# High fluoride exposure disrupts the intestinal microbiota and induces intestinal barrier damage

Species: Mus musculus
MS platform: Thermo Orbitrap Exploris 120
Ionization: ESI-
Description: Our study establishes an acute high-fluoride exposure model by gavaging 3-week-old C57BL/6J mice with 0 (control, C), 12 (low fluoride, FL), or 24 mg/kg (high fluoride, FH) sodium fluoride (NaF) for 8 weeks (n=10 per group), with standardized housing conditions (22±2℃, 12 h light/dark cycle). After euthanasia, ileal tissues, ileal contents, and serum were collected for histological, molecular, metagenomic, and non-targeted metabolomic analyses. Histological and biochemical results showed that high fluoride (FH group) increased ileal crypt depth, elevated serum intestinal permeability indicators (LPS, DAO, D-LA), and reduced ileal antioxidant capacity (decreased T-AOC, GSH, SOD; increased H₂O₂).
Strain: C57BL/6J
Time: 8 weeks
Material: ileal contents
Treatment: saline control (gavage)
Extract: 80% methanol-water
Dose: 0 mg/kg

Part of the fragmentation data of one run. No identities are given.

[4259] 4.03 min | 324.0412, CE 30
79.9572, 2 / 80.9651, 2 / 81.9531, 6 / 82.9609, 3 / 119.0499, 1 / 121.0293, 5 / 122.0331, 3 / 241.0867, 4 / 242.0899, 39 / 243.0926, 2 / 244.0955, 8 / 324.0441, 100

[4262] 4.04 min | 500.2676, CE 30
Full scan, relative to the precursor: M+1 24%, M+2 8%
80.9650, 1 / 500.2671, 100

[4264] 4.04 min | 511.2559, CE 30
56.9156, 7 / 56.9196, 51 / 128.0719, 2 / 511.2552, 100

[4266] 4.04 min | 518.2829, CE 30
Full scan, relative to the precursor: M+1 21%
517.2866, 26 / 518.0811, 1 / 518.2869, 100 / 518.4935, 1

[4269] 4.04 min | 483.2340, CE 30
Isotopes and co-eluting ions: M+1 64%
78.9589, 17 / 80.9651, 1 / 96.9693, 1 / 152.9956, 22 / 162.8389, 3 / 171.0060, 33 / 255.2321, 3 / 391.1875, 35 / 409.1980, 2 / 437.2558, 3 / 483.2359, 100

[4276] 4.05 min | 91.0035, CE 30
44.9981, 100

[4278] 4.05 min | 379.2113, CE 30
80.9650, 11 / 253.1339, 100 / 254.1374, 4 / 299.0565, 5 / 379.2114, 57

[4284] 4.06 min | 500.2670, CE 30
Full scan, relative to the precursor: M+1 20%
80.9651, 15 / 96.9601, 19 / 150.9710, 6 / 500.2679, 100

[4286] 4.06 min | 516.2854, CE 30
515.2869, 12 / 516.0811, 1 / 516.2844, 100 / 516.4878, 1

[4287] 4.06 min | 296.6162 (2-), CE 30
79.9571, 1 / 80.9650, 1 / 96.9599, 5 / 98.9559, 1 / 182.0823, 1 / 296.6157, 100 / 493.2437, 1 / 494.2443, 1 / 495.2548, 2 / 496.2719, 3 / 497.2769, 1

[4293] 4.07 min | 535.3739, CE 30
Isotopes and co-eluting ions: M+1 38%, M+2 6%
145.0979, 7 / 535.3734, 100

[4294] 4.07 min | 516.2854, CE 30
80.9653, 28 / 96.9601, 22 / 269.0452, 18 / 407.2254, 19 / 426.2737, 35 / 439.1945, 20 / 473.1069, 26 / 474.2946, 100 / 500.2856, 19

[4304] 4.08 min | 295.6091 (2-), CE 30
79.9574, 2 / 80.9651, 1 / 96.9599, 27 / 98.9559, 3 / 295.6083, 100 / 492.2420, 5 / 493.2446, 19 / 494.2494, 11 / 495.2549, 3

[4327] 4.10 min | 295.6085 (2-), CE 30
79.9573, 1 / 96.9599, 17 / 98.9559, 1 / 295.6083, 100 / 492.2399, 2 / 493.2445, 9 / 494.2540, 8 / 495.2564, 2 / 496.2661, 1

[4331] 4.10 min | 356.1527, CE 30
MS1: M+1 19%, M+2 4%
356.0353, 1 / 356.0615, 1 / 356.1521, 100 / 356.2430, 1 / 356.2676, 1

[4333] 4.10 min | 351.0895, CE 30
79.9572, 16 / 80.9651, 10 / 121.0293, 5 / 151.0399, 4 / 199.0067, 7 / 256.0734, 6 / 269.0450, 100 / 270.0489, 11 / 271.0562, 70 / 271.0972, 84 / 271.1336, 11 / 272.0611, 4 / 272.1009, 4 / 336.0301, 43

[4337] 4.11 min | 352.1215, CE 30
79.9572, 6 / 80.9650, 4 / 121.0294, 2 / 200.0098, 1 / 257.0775, 2 / 270.0484, 30 / 271.0558, 4 / 271.0973, 4 / 272.0604, 17 / 272.1007, 28 / 272.1367, 4 / 336.0297, 1 / 337.0337, 14 / 352.1207, 100

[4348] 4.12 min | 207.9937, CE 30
79.9573, 100 / 80.9651, 5 / 96.9604, 6 / 101.9408, 3 / 121.0291, 15 / 125.8735, 4 / 127.8703, 8 / 168.0155, 84 / 199.0072, 9 / 200.9859, 14 / 207.9940, 23

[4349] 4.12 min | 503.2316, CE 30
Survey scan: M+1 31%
55.9157, 5 / 55.9230, 1 / 61.9880, 1 / 79.9571, 1 / 80.9655, 1 / 96.9600, 5 / 145.0981, 1 / 145.9165, 1 / 252.0941, 1 / 260.8199, 1 / 423.3243, 1 / 431.9818, 1 / 441.3017, 1 / 503.2307, 100

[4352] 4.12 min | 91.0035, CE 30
44.9981, 100

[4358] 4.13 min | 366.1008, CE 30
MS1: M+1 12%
61.9882, 1 / 79.9574, 2 / 80.9650, 1 / 124.0072, 5 / 284.0616, 1 / 285.0403, 2 / 285.1223, 1 / 286.0428, 15 / 286.1262, 8 / 287.0516, 1 / 287.0922, 1 / 287.1274, 3 / 338.1062, 1 / 366.1004, 100

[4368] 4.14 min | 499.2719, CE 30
80.9651, 100 / 419.2346, 19

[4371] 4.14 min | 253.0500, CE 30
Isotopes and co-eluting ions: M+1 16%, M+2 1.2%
252.9799, 1 / 252.9945, 1 / 253.0497, 100 / 253.1047, 1 / 253.1183, 1

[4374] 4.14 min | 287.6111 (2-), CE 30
79.9573, 3 / 80.9651, 5 / 96.9600, 11 / 201.0952, 1 / 241.0822, 1 / 287.6111, 100 / 478.2617, 10 / 479.2679, 3 / 493.2467, 2 / 494.2495, 2 / 495.2583, 1

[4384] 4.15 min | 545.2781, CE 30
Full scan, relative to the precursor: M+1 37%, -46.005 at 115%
96.9599, 2 / 297.1187, 2 / 545.2773, 100

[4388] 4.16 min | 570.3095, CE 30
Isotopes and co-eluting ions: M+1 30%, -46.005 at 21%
124.0072, 7 / 407.2803, 1 / 512.2636, 1 / 570.3139, 100

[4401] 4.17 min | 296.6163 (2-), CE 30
96.9599, 3 / 296.6159, 100 / 496.2719, 3 / 497.2760, 1

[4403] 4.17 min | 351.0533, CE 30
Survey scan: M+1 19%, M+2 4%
79.9573, 7 / 80.9650, 5 / 121.0295, 3 / 199.0068, 2 / 256.0732, 2 / 269.0451, 58 / 270.0486, 5 / 271.0558, 38 / 271.0973, 33 / 271.1337, 4 / 336.0302, 15 / 351.0513, 100

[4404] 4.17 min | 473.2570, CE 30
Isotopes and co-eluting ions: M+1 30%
52.5850, 4 / 473.2562, 100

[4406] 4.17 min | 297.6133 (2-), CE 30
96.9599, 8 / 297.6160, 100 / 496.2739, 3 / 497.2766, 7 / 498.2722, 2

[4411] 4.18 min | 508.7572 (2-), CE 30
295.6085, 3 / 296.1104, 4 / 296.6161, 100 / 297.1178, 25 / 464.3008, 5

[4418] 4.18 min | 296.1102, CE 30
55.1424, 4 / 96.9600, 100 / 227.3100, 3 / 296.1098, 51

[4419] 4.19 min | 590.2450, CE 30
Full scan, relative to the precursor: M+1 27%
80.9649, 1 / 96.9599, 1 / 112.9372, 3 / 297.1186, 1 / 432.3117, 5 / 464.2832, 11 / 465.2828, 1 / 476.2994, 1 / 490.2618, 1 / 508.2708, 1 / 510.2552, 11 / 526.2828, 5 / 554.1936, 1 / 590.2409, 100

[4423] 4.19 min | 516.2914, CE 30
515.2864, 10 / 516.0783, 1 / 516.2841, 100 / 516.4877, 1

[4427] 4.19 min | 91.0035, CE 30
44.9981, 100

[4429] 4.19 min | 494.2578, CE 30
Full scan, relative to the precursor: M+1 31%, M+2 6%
54.9182, 100 / 54.9242, 20 / 104.0344, 14 / 464.2995, 58

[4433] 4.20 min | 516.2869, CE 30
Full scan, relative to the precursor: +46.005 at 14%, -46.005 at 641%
57.3662, 3 / 296.6165, 2 / 516.2841, 100

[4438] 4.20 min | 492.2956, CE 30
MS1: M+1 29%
74.0247, 1 / 104.0351, 4 / 119.0501, 1 / 135.0688, 2 / 220.0973, 3 / 302.1754, 1 / 320.1861, 3 / 330.2371, 2 / 392.2071, 2 / 430.2953, 5 / 462.2849, 26 / 463.2868, 1 / 474.2851, 2 / 492.3026, 100

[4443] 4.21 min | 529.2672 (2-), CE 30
296.6161, 100 / 297.1179, 25 / 529.2750, 81

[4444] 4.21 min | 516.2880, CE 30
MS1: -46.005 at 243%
297.1176, 1 / 469.2922, 1 / 516.2841, 100

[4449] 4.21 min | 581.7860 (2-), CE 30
296.6162, 100 / 297.1179, 26 / 297.6161, 5 / 514.2822, 5

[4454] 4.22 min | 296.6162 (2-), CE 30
96.9599, 9 / 98.9560, 4 / 298.1169, 100 / 298.6164, 26 / 496.2733, 4 / 498.2733, 9

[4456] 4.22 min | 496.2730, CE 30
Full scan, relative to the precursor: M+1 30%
495.2546, 1 / 496.0807, 1 / 496.1188, 1 / 496.2715, 100 / 496.4633, 1

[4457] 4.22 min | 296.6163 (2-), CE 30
96.9599, 33 / 98.9555, 5 / 296.6163, 64 / 298.1168, 100 / 298.6160, 5 / 496.2708, 12 / 497.2755, 28 / 498.2728, 8

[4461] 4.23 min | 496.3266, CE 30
55.1424, 100

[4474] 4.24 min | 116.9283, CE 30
73.0294, 6 / 99.0086, 1 / 99.9256, 2 / 116.9283, 100

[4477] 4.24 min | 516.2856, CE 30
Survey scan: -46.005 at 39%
515.2866, 11 / 516.0807, 1 / 516.1238, 1 / 516.2817, 100 / 516.4872, 1

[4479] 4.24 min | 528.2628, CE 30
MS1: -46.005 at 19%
61.9883, 3 / 80.9649, 1 / 96.9600, 2 / 296.1102, 2 / 297.1192, 2 / 528.2626, 100

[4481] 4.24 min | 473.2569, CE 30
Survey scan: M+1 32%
52.5850, 4 / 473.2568, 100

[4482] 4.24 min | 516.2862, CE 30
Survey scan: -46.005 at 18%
96.9597, 1 / 297.1158, 1 / 374.1344, 1 / 388.1516, 1 / 414.1673, 1 / 469.2924, 1 / 516.2855, 100

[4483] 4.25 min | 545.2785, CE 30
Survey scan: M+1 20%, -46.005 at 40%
96.9601, 1 / 465.3061, 1 / 545.2768, 100

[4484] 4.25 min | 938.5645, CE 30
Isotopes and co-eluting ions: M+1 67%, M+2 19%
514.2827, 100 / 515.2865, 8

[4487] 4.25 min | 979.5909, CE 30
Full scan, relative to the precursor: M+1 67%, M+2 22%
514.2826, 100 / 515.2862, 6

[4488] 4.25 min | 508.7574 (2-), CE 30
296.6162, 100 / 297.1179, 30 / 297.6158, 4 / 464.3007, 30 / 465.3047, 7

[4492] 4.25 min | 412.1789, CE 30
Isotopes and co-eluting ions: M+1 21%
80.9651, 1 / 162.0231, 1 / 262.1117, 3 / 412.1786, 100

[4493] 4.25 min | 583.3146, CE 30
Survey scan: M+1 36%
75.0088, 5 / 80.9651, 8 / 96.9600, 12 / 113.0243, 7 / 297.1173, 7 / 298.1180, 3 / 407.2791, 8 / 501.2860, 4 / 514.2834, 16 / 515.2865, 100 / 516.2839, 8 / 521.3123, 5 / 547.2240, 4 / 548.1380, 11

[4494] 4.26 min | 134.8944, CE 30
134.8672, 4 / 134.8944, 100 / 134.9215, 1 / 135.0312, 1

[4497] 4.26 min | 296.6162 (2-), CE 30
96.9598, 8 / 98.9560, 4 / 298.1168, 100 / 298.6166, 21 / 496.2719, 5 / 498.2735, 8

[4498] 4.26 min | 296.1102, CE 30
96.9599, 100 / 296.1098, 24

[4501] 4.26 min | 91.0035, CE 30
44.9981, 100

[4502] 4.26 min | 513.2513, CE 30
56.9197, 38 / 57.0252, 24 / 57.0312, 100

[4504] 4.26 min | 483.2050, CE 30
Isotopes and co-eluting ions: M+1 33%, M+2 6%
96.9599, 100 / 97.9590, 3 / 98.9561, 3

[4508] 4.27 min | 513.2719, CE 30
56.9197, 39 / 57.0287, 35 / 57.0312, 100 / 235.2378, 30 / 235.2723, 42

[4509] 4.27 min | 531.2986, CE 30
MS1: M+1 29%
59.0302, 1 / 59.0343, 4 / 122.9753, 1 / 297.1190, 1 / 298.1168, 1 / 531.2980, 100

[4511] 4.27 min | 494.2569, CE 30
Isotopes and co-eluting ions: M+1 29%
54.9184, 4 / 448.3056, 4 / 494.2553, 100

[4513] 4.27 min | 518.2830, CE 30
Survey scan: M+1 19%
57.5886, 3 / 518.2872, 100

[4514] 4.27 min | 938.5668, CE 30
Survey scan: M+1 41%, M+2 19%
514.2831, 100 / 515.2869, 14 / 516.2851, 6

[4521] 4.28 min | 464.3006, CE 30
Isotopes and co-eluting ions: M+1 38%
74.0246, 6 / 464.3000, 100

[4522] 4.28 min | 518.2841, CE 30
57.5886, 3 / 474.2961, 1 / 518.2870, 100

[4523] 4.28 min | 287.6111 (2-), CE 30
79.9572, 1 / 80.9652, 3 / 96.9599, 8 / 207.0653, 1 / 227.3014, 1 / 241.0823, 1 / 287.6110, 100 / 478.2619, 8 / 479.2662, 3 / 494.2531, 1

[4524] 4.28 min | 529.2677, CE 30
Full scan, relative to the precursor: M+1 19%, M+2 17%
96.9600, 8 / 296.1094, 7 / 296.7035, 3 / 297.1179, 100

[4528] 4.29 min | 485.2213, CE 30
53.9144, 7 / 53.9171, 2 / 53.9206, 8 / 61.9883, 1 / 96.9599, 8 / 98.9559, 6 / 98.9641, 1 / 439.2690, 2 / 485.2147, 100

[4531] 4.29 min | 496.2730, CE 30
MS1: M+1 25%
496.0819, 1 / 496.1195, 1 / 496.2718, 100 / 496.4646, 1

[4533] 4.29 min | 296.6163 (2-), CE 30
96.9600, 8 / 98.9556, 4 / 298.1171, 100 / 298.6170, 24 / 496.2721, 5 / 498.2739, 9

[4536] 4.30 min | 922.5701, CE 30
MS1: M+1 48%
514.2829, 100 / 515.2865, 7

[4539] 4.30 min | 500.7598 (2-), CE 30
296.6162, 100 / 297.1179, 25 / 464.3006, 7

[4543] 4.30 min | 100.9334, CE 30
55.0189, 1 / 57.0345, 1 / 59.0138, 2 / 73.0294, 5 / 100.9334, 100

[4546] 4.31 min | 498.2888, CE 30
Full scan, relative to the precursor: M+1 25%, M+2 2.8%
497.2769, 1 / 498.0940, 1 / 498.2869, 100 / 498.4407, 1 / 498.4792, 1

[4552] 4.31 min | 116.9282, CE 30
73.0294, 4 / 99.9257, 2 / 116.9283, 100

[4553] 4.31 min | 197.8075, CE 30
160.8419, 23 / 162.8388, 60 / 197.8076, 100

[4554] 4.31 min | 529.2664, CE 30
96.9600, 17 / 98.9557, 5 / 297.1180, 100 / 298.1169, 7

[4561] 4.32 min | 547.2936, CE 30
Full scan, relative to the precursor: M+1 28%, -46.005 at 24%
80.9651, 1 / 173.1042, 1 / 505.3639, 2 / 547.2906, 100

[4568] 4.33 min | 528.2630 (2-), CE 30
296.6162, 100 / 297.1179, 22 / 528.2661, 60

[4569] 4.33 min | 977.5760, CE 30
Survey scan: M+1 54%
514.2827, 100 / 515.2861, 5

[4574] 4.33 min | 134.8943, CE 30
134.8674, 3 / 134.8944, 100 / 134.9213, 1 / 135.0310, 1

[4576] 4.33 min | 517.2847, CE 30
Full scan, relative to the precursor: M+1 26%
516.2855, 15 / 517.0797, 1 / 517.2849, 100 / 517.4899, 1

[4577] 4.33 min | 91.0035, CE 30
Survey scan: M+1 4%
44.9981, 100

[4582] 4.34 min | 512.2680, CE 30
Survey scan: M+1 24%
56.9197, 4 / 466.3239, 1 / 512.2675, 100

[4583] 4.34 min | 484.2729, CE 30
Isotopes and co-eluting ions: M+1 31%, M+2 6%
61.9881, 1 / 96.9600, 4 / 439.2702, 1 / 484.2736, 100

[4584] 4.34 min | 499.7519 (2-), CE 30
296.6163, 100 / 297.1179, 24 / 297.6162, 4

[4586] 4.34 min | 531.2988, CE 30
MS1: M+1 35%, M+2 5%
59.0301, 1 / 59.0342, 4 / 531.2974, 100
